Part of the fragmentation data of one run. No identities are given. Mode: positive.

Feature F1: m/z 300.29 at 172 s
300.27 100
240.99 10
162.97 9
220.93 5
257.97 5
297.98 4
131.09 4
294.20 4
276.56 4
231.10 3
123.04 3
300.18 3
73.79 3
179.08 3
184.99 3
268.13 3
140.14 3
224.97 3
219.10 3
206.02 3
263.73 3
91.00 3
298.30 3
211.58 3
247.13 3
257.63 3
262.00 3
293.10 3

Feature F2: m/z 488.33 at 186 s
488.30 100
413.26 16
193.12 9
143.57 8
259.13 7
268.42 7
346.59 7
470.28 7
414.26 7
255.14 6
304.16 6
340.52 6
406.25 6
134.97 6
185.08 6
213.11 6
309.15 6
256.15 6
485.21 6
257.11 5
395.26 5
293.14 5
450.23 5
283.12 5
317.06 5
123.12 5
200.07 5
272.71 5

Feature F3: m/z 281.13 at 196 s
203.10 100
101.00 13
204.11 10
281.11 7
200.51 7
250.57 6
140.08 6
163.01 6
162.97 6
249.10 6
123.08 6
140.81 6
225.02 6
222.99 5
149.06 5
265.13 5
124.04 5
207.21 5
281.14 5
72.32 5
245.22 5
166.92 5
134.97 5
201.09 5
202.35 4
233.11 4
266.07 4
207.14 4

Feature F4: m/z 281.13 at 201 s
203.10 100
204.10 18
221.11 14
281.14 9
193.95 8
211.07 7
251.14 7
203.16 7
71.77 6
99.06 6
101.00 6
102.00 6
130.73 6
162.97 6
48.55 6
152.95 6
180.12 6
60.95 6
104.00 6
197.13 6
205.12 6
206.94 6
128.99 6
191.22 6
61.05 5
245.15 5
249.58 5
138.57 5

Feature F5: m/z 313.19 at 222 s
313.18 100
228.14 13
255.12 12
262.11 10
262.43 9
178.10 9
210.08 8
310.81 8
201.97 8
262.86 8
306.84 8
203.50 8
235.06 8
278.03 8
271.06 8
213.07 8
215.92 8
237.08 8
226.48 7
122.06 7
175.03 7
231.06 7
66.37 7
136.69 7
288.92 7
140.96 7
237.92 7
242.98 7

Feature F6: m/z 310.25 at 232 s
310.23 100
230.96 19
278.15 13
175.15 11
228.14 11
310.19 11
81.95 8
194.16 8
262.92 8
250.46 8
276.94 8
277.10 8
148.27 8
260.12 8
157.33 7
308.20 7
112.11 7
246.91 7
215.00 7
161.09 7
175.01 7
175.12 7
268.46 7
269.08 7
290.20 7
230.88 7
267.92 7
270.08 7

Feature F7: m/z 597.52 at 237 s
310.23 100
311.24 23
312.24 11
481.83 8
304.16 8
569.29 8
47.56 7
437.21 7
454.86 7
410.81 6
311.37 6
261.44 6
477.84 6
506.56 6
521.78 6
404.15 6
462.90 6
511.27 6
136.97 6
454.34 6
328.24 6
205.98 6
269.75 6
412.94 6
509.31 5
493.80 5
527.01 5
194.56 5

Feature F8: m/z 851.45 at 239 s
437.19 100
438.19 42
777.70 12
687.87 11
439.22 10
159.08 9
662.74 8
790.72 8
446.88 8
577.69 8
725.17 8
324.95 8
327.19 8
746.71 8
808.03 8
584.21 8
626.07 8
665.18 8
546.28 7
286.91 7
289.18 7
280.26 7
661.99 7
437.26 6

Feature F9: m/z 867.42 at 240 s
453.16 100
454.17 35
455.16 16
437.20 15
456.18 6
751.77 5
90.98 5
453.06 5
801.96 5
181.87 5
666.64 5
647.27 5
691.81 5
519.13 5
673.68 5
367.09 4
389.91 4
439.18 4
450.97 4
789.96 4
845.06 4
86.49 4
294.17 4
651.93 4
438.19 4
790.88 4
864.94 4
825.17 4

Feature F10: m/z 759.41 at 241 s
437.19 100
438.19 23
439.20 11
402.91 5
437.12 5
226.96 5
436.96 5
666.71 5
432.86 5
633.81 5
332.91 4
292.67 4
330.89 4
606.78 4
622.26 4
662.86 4
664.81 4
721.76 4
199.13 4
345.15 4
435.13 4
612.78 4
696.80 4
310.25 4
341.12 4
439.25 4
570.74 4
313.75 4

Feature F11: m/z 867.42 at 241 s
453.17 100
454.17 24
455.17 14
456.16 6
437.20 5
438.20 3
690.80 3
452.67 2
729.70 2
724.73 2
820.86 2
343.73 2
447.57 2
450.76 2
749.82 2
760.32 2
790.43 2
336.28 2
359.82 2
791.81 2
263.15 2
373.29 2
456.33 2
718.27 2
729.75 2
812.31 2
117.98 2
452.49 2

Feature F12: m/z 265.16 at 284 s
265.14 100
219.10 43
263.12 24
263.15 15
220.10 12
198.96 8
200.92 8
197.03 7
58.66 7
115.59 7
190.04 7
193.78 7
223.17 7
242.24 7
261.56 7
180.07 7
150.34 7
214.92 7
241.10 7
97.10 6
157.47 6
186.55 6
247.24 6
252.93 6
116.03 6
135.05 6
207.46 6
217.16 6

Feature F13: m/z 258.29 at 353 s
258.28 100
216.94 11
236.94 9
224.54 9
128.72 8
179.96 8
107.92 8
257.96 8
184.98 7
112.12 7
258.12 7
97.10 7
215.47 7
144.05 7
184.03 7
195.11 7
162.97 7
57.78 6
162.95 6
219.94 6
178.93 6
191.95 6
126.80 6
149.06 6
236.99 6
165.16 6
174.43 6
194.91 6

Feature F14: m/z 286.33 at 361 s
286.31 100
284.29 20
269.92 18
234.05 11
116.11 10
209.59 10
217.12 10
225.90 10
228.15 9
206.96 9
246.01 9
268.31 9
133.14 9
266.15 9
65.91 9
181.20 9
199.87 8
81.95 8
111.07 8
140.11 8
266.18 8
177.86 8
180.00 8
215.03 8
242.15 8
243.12 8
91.05 7
179.17 7

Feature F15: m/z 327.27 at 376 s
327.25 100
286.31 10
273.57 5
292.09 5
308.91 4
314.99 4
194.93 4
267.68 4
280.91 4
290.90 4
170.95 4
247.67 4
138.78 4
327.17 4
261.15 4
293.22 4
231.06 4
263.91 4
281.91 4
325.17 3
66.34 3
249.18 3
254.20 3
312.09 3
58.93 3
187.00 3
206.47 3
273.18 3

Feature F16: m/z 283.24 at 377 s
283.22 100
221.60 3
221.52 3
253.58 3
238.97 3
248.61 3
221.11 3
121.08 3
263.15 3
263.22 3
128.23 2
154.63 2
53.95 2
202.92 2
251.90 2
163.12 2
184.03 2
211.94 2
229.63 2
109.06 2
113.14 2
226.92 2
282.96 2
93.30 2
103.12 2
190.13 2
223.60 2
83.31 2

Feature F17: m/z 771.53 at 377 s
771.48 100
312.23 8
554.76 8
205.12 7
226.96 7
528.94 7
723.39 7
447.87 7
686.77 7
375.88 6
301.92 6
610.69 6
691.74 6
287.15 6
641.78 6
107.97 6
662.23 6
723.74 6
372.18 6
566.73 6
707.38 6
732.83 6
248.01 5
325.21 5
690.05 5
385.15 5
681.76 5
551.30 5

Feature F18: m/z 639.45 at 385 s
639.41 100
335.13 8
245.12 3
140.07 2
599.47 2
336.12 2
509.29 2
301.15 2
538.30 2
637.80 2
329.21 2
363.93 2
379.03 2
302.17 2
505.80 2
342.89 2
392.85 2
534.29 2
570.32 2
214.11 2
546.91 2
155.10 2
297.99 2
540.76 2
563.84 2
326.27 2
422.16 2
526.85 2

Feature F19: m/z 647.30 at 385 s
335.12 100
336.13 41
337.13 12
534.76 9
333.15 9
472.47 9
512.87 8
129.38 8
333.46 8
545.27 8
335.69 7
354.88 7
175.11 7
605.12 7
287.20 7
347.15 7
382.27 7
303.36 6
304.90 6
184.34 6
550.29 6
479.21 6
140.04 6
445.77 6
536.76 6
567.05 6
571.87 6
288.92 6

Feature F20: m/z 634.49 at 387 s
634.45 100
226.95 70
528.80 60
346.89 59
158.96 57
131.08 55
216.07 53
595.93 51
288.92 50
476.82 50
592.78 50
520.82 49
277.18 48
423.84 48
620.67 48
68.66 45
147.08 45
133.09 44
344.90 44
414.27 44
563.25 44
333.05 43
380.78 43
498.91 42
543.16 42
81.30 41
293.20 40
362.92 40

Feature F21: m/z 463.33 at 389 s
463.30 100
424.04 13
373.61 10
218.07 10
408.83 10
156.08 9
432.26 9
370.84 9
195.65 8
459.07 8
406.80 8
165.13 8
257.18 8
397.23 8
448.08 8
295.09 8
424.20 8
111.04 7
337.16 7
431.26 7
463.22 7
208.21 7
284.15 7
419.32 7
449.06 7
301.14 7
305.87 6
424.09 6

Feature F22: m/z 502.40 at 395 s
485.35 100
502.37 91
60.92 69
462.89 67
174.45 65
499.30 64
229.12 58
120.05 57
147.08 55
185.09 53
404.36 53
492.17 53
175.15 52
303.08 51
349.15 51
409.21 51
377.21 50
431.47 50
188.08 49
305.19 49
498.13 48
234.01 47
243.12 47
325.13 47
360.22 47
457.02 47
454.41 45
194.07 44

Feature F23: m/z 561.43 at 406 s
561.39 100
199.63 8
424.90 7
259.12 6
350.89 6
357.90 6
459.35 6
288.92 6
316.61 6
297.09 5
150.11 5
215.14 5
254.92 5
422.23 5
142.94 5
158.01 5
383.11 5
368.82 5
476.31 5
561.68 5
353.06 5
436.84 5
261.11 4
283.23 4
288.96 4
359.16 4
444.79 4
466.36 4

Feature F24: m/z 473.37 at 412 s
473.34 100
473.26 23
417.24 10
457.28 8
283.17 8
459.54 7
432.10 7
457.11 7
430.15 7
351.41 7
368.98 7
363.85 7
373.68 7
300.33 7
388.86 7
470.83 7
426.52 6
355.30 6
369.14 6
226.95 6
400.83 6
408.86 6
92.10 6
351.07 5
354.83 5
375.25 5
217.09 5
265.01 5

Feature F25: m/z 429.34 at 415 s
429.32 100
226.95 21
369.89 9
319.16 7
359.29 7
363.18 7
395.94 7
241.09 7
141.59 7
427.32 7
135.08 6
162.10 6
211.09 6
377.21 6
316.61 6
290.92 6
331.22 6
261.12 6
297.33 6
353.88 6
297.16 6
409.15 6
429.24 6
227.96 5
388.94 5
175.11 5
315.16 5
385.18 5

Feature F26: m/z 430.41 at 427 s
430.39 100
311.29 35
312.30 12
226.95 8
350.89 4
241.08 3
256.07 3
289.52 3
257.37 2
158.96 2
248.60 2
408.25 2
199.13 2
312.34 2
355.27 2
346.60 2
295.94 2
411.16 2
191.48 2
253.21 2
393.59 2
96.55 2
134.70 2
339.01 2
428.77 2
117.54 2
164.27 2
350.18 2

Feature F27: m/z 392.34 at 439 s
392.31 100
389.26 21
390.27 18
374.29 10
300.91 9
233.15 7
305.49 7
334.90 7
343.76 7
347.89 7
111.11 7
363.68 7
132.99 6
135.05 6
136.05 6
227.55 6
271.12 6
309.45 6
321.26 6
324.47 6
365.14 6
149.03 6
220.94 6
283.15 6
309.20 6
366.32 6
392.16 6
209.09 5

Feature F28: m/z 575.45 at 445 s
575.41 100
226.95 11
135.05 8
151.04 6
210.93 6
530.84 6
216.24 5
549.78 5
575.30 5
505.32 5
505.94 5
277.14 5
394.17 5
392.85 5
273.14 5
447.75 5
478.29 5
220.94 5
241.94 5
425.22 5
253.10 4
509.16 4
357.91 4
434.32 4
470.83 4
498.77 4
509.05 4
573.27 4

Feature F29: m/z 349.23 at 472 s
349.21 100
235.14 14
175.46 13
148.08 12
284.14 12
121.10 11
284.89 11
135.05 10
315.19 10
347.73 10
258.66 10
151.09 10
216.92 10
289.22 10
76.66 9
199.87 9
105.06 9
346.46 9
268.11 9
343.23 8
347.23 8
282.91 8
267.17 8
122.06 8
162.09 8
239.11 8
250.91 8
347.20 6

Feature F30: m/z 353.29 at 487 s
353.26 100
288.92 7
315.21 6
315.94 6
298.41 5
300.08 5
263.10 5
308.15 5
313.29 5
330.31 5
282.98 5
351.01 5
351.22 5
234.31 5
129.07 4
300.90 4
329.20 4
186.37 4
319.22 4
249.09 4
111.06 4
177.17 4
239.16 4
254.17 4
275.67 4
338.33 4
351.29 4
127.09 4

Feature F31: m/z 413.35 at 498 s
413.32 100
175.27 8
382.12 7
279.10 7
113.13 6
323.84 6
62.05 6
135.05 6
234.91 6
302.63 6
140.95 6
264.10 6
334.23 6
410.76 6
243.20 5
304.26 5
318.69 5
378.32 5
384.90 5
209.02 5
350.19 5
282.19 5
343.12 5
98.05 5
144.93 5
220.93 5
352.22 5
337.22 5

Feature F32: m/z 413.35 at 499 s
413.32 100
371.17 13
320.19 9
392.25 8
226.95 8
89.06 7
339.12 7
220.93 7
266.09 7
157.10 6
411.28 6
216.93 6
235.13 6
302.85 6
250.87 6
349.34 6
251.17 6
281.24 6
313.88 6
229.43 6
389.71 6
411.09 6
413.22 5
380.88 5
227.52 5
273.10 5
370.87 5

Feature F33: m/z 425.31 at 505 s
425.29 100
288.92 14
220.93 6
158.97 5
423.29 5
236.03 4
423.76 4
352.83 4
170.93 4
373.11 4
373.14 4
423.15 4
296.20 4
380.54 4
255.90 4
338.91 4
364.32 4
311.16 4
419.17 4
114.64 4
252.30 4
284.22 4
296.23 4
394.24 4
420.87 4
293.64 3
301.14 3
330.99 3

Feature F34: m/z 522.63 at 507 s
522.59 100
288.92 16
519.30 12
334.89 11
331.23 11
376.15 10
188.99 10
520.26 10
454.23 9
522.68 9
254.87 9
484.37 9
109.06 9
162.94 9
424.88 9
474.82 9
216.02 8
452.22 8
520.31 8
347.17 8
489.80 8
507.53 8
338.86 8
456.94 8
334.15 8
405.23 8
498.64 8
386.15 8

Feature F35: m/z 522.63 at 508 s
522.60 100
155.16 10
453.25 8
352.05 8
381.21 8
464.83 7
464.27 7
341.92 7
388.85 7
502.26 7
80.57 7
437.25 7
505.31 7
59.96 6
149.13 6
207.13 6
311.50 6
313.15 6
272.32 6
475.89 6
487.06 6
255.28 6
384.30 6
172.54 6
389.02 6
457.76 6
476.83 6
498.70 6

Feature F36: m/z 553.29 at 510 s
553.26 100
553.33 9
418.89 9
493.83 9
473.48 8
553.05 8
439.76 8
135.00 7
164.14 7
314.12 7
435.83 7
553.46 7
247.45 7
102.06 6
207.09 6
537.80 6
353.21 6
242.79 6
420.89 6
474.83 6
550.13 6
550.40 6
502.31 6
419.85 5
443.31 5
254.20 5
486.19 5
551.11 5

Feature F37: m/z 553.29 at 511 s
553.25 100
288.92 7
551.30 6
225.94 5
553.37 5
457.24 4
442.30 4
497.47 4
237.18 4
488.09 4
419.18 4
417.84 4
474.92 4
508.82 4
96.30 4
286.11 4
341.34 4
354.93 4
536.42 4
495.15 4
553.16 4
508.29 4
396.12 3
411.43 3
424.89 3
369.04 3
442.50 3
502.90 3

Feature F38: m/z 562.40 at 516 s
562.36 100
559.38 68
288.92 28
226.95 13
158.96 13
560.38 13
294.94 10
289.96 10
362.93 10
227.94 9
453.15 9
459.12 9
549.94 9
473.78 9
531.32 9
384.89 9
415.02 9
498.76 9
289.93 8
418.87 8
439.25 8
531.26 8
332.90 8
263.12 7
551.38 7
560.03 7
232.13 7
491.74 7

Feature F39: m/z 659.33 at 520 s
659.29 100
657.41 4
226.95 3
656.40 3
220.94 3
639.32 3
532.81 2
606.29 2
607.32 2
344.26 2
604.54 2
200.87 2
211.11 2
553.38 2
111.12 2
391.15 2
597.27 2
184.11 2
601.82 2
401.27 2
451.81 2
118.12 2
418.87 2
456.84 2
570.82 2
256.96 2
460.30 2
464.89 2

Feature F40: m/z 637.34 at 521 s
637.31 100
393.09 55
581.24 48
337.02 38
525.17 30
469.11 19
582.24 15
147.12 13
226.95 13
189.16 12
394.09 12
338.02 12
313.11 12
239.04 11
634.41 11
86.48 9
526.18 9
459.78 9
606.90 9
265.06 9
235.16 9
280.96 9
581.02 9
585.45 9
116.79 8
128.13 8
134.82 8
260.99 8

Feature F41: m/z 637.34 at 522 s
637.31 100
581.24 20
226.95 16
525.18 10
362.92 9
393.08 8
430.91 7
582.25 6
307.20 6
583.25 6
140.08 5
526.18 5
464.76 4
415.79 4
498.91 4
164.01 4
606.46 4
337.02 4
581.33 4
239.34 4
338.03 4
505.19 4
258.19 4
290.76 4
507.25 4
524.87 4
637.48 4
158.96 4

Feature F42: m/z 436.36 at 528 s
436.34 100
270.24 25
271.25 7
252.87 6
272.24 5
123.12 5
254.10 5
436.72 5
342.17 5
273.11 5
246.13 4
169.09 4
219.14 4
368.28 4
242.21 4
271.11 4
369.21 4
307.21 4
239.18 4
385.70 4
388.26 4
214.18 4
216.11 4
161.13 4
166.06 4
340.47 4
177.13 4
200.11 4

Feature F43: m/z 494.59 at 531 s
494.57 100
288.92 8
226.95 7
242.28 5
382.84 5
158.97 5
488.31 5
451.28 4
478.76 4
157.68 4
345.98 4
371.81 4
422.88 4
192.59 3
218.10 3
436.06 3
180.07 3
272.62 3
453.80 3
469.25 3
485.88 3
289.89 3
492.55 3
356.90 3
389.17 3
227.20 3
359.21 3
385.21 3

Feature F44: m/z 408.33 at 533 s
250.18 100
221.17 84
266.17 39
251.18 28
222.18 26
236.16 20
206.15 19
362.30 18
178.12 16
405.25 11
220.17 11
136.07 10
267.17 10
408.31 9
249.16 9
294.16 8
150.09 8
200.62 7
197.14 7
108.44 7
237.17 7
47.70 7
110.23 7
210.22 7
163.07 6
177.16 6
350.70 6
205.13 6

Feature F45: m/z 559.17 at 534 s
559.13 100
559.38 48
424.89 21
288.92 21
420.88 16
356.92 14
220.93 13
512.86 13
226.94 12
396.75 12
148.03 11
235.13 11
285.93 11
425.26 10
555.83 10
556.36 10
427.30 10
301.15 9
362.95 9
556.76 9
286.22 9
455.21 9
559.55 9
466.87 9
467.86 9
514.83 9
151.07 8
226.34 8

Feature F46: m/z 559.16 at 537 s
559.13 100
559.39 24
288.92 20
424.90 19
559.50 14
518.16 11
193.09 11
556.70 10
352.90 10
556.87 10
125.84 9
363.18 9
492.90 9
231.99 9
347.68 9
557.05 9
226.95 9
373.14 9
541.76 9
167.11 8
533.77 8
487.90 8
354.99 8
377.20 8
140.07 8
379.20 8
308.91 8
362.92 8

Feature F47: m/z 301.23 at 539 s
301.21 100
258.25 19
299.18 11
173.14 8
177.41 8
257.90 8
101.00 7
199.15 7
185.89 7
231.98 7
240.24 7
295.18 7
222.98 6
171.75 6
236.91 6
75.30 6
252.20 6
257.25 6
162.14 6
205.05 6
275.67 6
126.09 5
301.14 5
155.07 5
221.16 5
276.26 5
276.16 5
279.04 5

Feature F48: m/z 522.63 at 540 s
522.60 100
382.18 10
522.45 10
442.95 10
482.29 10
175.08 9
390.22 9
320.86 9
248.13 9
495.75 9
481.28 9
259.13 8
327.91 8
270.32 8
363.84 8
260.96 8
306.18 7
516.33 7

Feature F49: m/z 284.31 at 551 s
284.29 100
217.12 3
265.25 3
163.15 3
247.19 3
181.16 3
247.10 3
265.04 3
256.09 2
231.66 2
247.24 2
135.06 2
164.66 2
241.16 2
182.43 2
242.43 2
58.56 2
282.08 2
109.10 2
167.13 2
211.15 2
258.86 2
268.30 2
89.28 2
214.40 2
237.14 2
200.20 2
205.19 2

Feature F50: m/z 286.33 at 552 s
286.31 100
284.29 59
220.93 6
268.30 6
142.61 5
135.45 5
243.88 4
204.09 4
284.36 4
225.15 4
237.00 4
58.39 4
93.84 4
237.49 4
238.12 4
122.06 4
286.21 4
97.23 4
286.16 4
94.18 4
147.12 4
175.76 4
179.29 4
193.93 4
283.68 4
284.23 4
213.96 3
234.54 3

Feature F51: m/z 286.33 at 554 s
286.31 100
284.29 24
268.29 11
220.93 9
284.33 7
254.63 5
243.69 5
286.24 5
113.13 5
286.26 4
235.29 4
184.89 4
195.08 4
253.10 4
193.07 4
129.61 4
223.65 4
245.90 4
283.41 4
148.00 3
223.16 3
173.60 3
200.08 3
248.26 3
250.28 3
120.28 3
156.09 3
195.39 3

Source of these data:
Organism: Cyanobacteria
MS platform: maXis
Preparation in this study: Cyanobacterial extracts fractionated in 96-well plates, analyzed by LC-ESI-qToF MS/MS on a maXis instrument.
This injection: method: LC-ESI-qToF MS/MS, maXis
Project: Cyanobacteria
MassIVE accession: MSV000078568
